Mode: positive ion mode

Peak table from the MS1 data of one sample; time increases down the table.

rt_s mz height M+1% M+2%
555 101.073 1.3e1 - -
555 389.515 3.0e0 - -
555 112.518 9.7e0 - -
555 208.949 6.1e0 - -
556 142.977 8.1e0 - -
557 117.963 9.1e0 - -
557 102.127 5.1e0 - -
557 139.990 2.5e1 - -
557 102.506 3.0e0 - -
558 100.012 7.1e0 - -
558 299.912 5.1e0 - -
559 141.002 1.3e1 - -
559 165.988 1.1e1 - -
559 126.959 1.1e1 - -
559 112.956 1.1e1 - -
559 179.110 3.0e0 - -
560 112.522 1.4e1 - -
560 125.968 5.1e0 - -
560 111.983 2.9e1 - -
560 114.975 1.1e1 - -
561 139.984 2.0e1 - -
561 143.961 1.7e1 - -
561 172.001 1.2e1 - -
561 115.969 1.9e1 - -
561 159.966 1.6e1 - -
561 130.013 7.1e0 - -
561 223.055 3.0e0 - -
563 258.900 2.2e1 - -
564 277.235 3.0e0 - -
564 176.973 8.8e0 - -
564 101.009 4.1e0 - -
565 111.521 1.9e1 - -
565 102.036 3.0e0 - -
565 143.049 3.0e0 - -
565 101.079 6.1e0 - -
566 149.955 9.3e0 - -
566 199.999 7.1e0 - -
567 124.959 8.1e0 - -
567 144.990 6.1e0 - -
567 112.960 1.1e1 - -
567 110.519 7.1e0 - -
567 333.211 4.1e0 - -
567 321.913 3.0e0 - -
568 139.990 2.5e1 - -
568 190.978 3.0e0 - -
569 154.989 3.0e1 - -
569 241.891 2.9e1 - -
569 111.986 2.4e1 - -
569 165.989 1.2e1 - -
569 102.012 7.2e0 - -
570 115.964 1.5e1 - -
570 159.964 1.3e1 - -
570 142.970 1.0e1 - -
570 101.073 6.1e0 - -
570 170.984 3.0e0 - -
571 110.020 3.5e1 - -
571 163.997 6.1e0 - -
571 213.897 5.1e0 - -
571 143.964 2.2e1 - -
571 182.979 2.0e1 - -
571 184.985 1.9e1 - -
571 111.655 4.1e0 - -
572 139.994 2.3e1 - -
572 112.963 2.2e1 - -
572 113.018 1.0e1 - -
572 114.973 9.5e0 - -
573 176.976 7.6e0 - -
573 159.968 1.9e1 - -
573 142.993 8.1e0 - -
573 160.976 7.1e0 - -
573 114.015 4.1e0 - -
574 137.959 6.1e0 - -
574 253.919 3.0e0 - -
575 184.982 2.1e1 - -
575 130.011 1.4e1 - -
575 101.011 6.1e0 - -
576 101.969 3.0e0 - -
577 145.929 9.4e0 - -
577 241.891 2.3e1 - -
577 169.983 2.2e1 - -
577 275.199 5.9e0 - -
578 112.520 1.5e1 - -
578 156.977 1.5e1 - -
578 145.958 1.1e1 - -
578 147.970 7.1e0 - -
579 113.015 1.1e1 - -
579 100.955 4.1e0 - -
579 101.016 3.0e0 - -
580 184.989 2.9e1 - -
580 140.958 1.0e1 - -
580 124.967 4.1e0 - -
581 131.975 5.1e0 - -
581 391.284 4.1e0 - -
582 154.992 2.0e1 - -
582 153.962 5.1e0 - -
582 101.513 4.1e0 - -
583 141.958 3.9e1 - -
583 100.017 9.1e0 - -
583 140.998 1.4e1 - -
583 171.995 1.3e1 - -
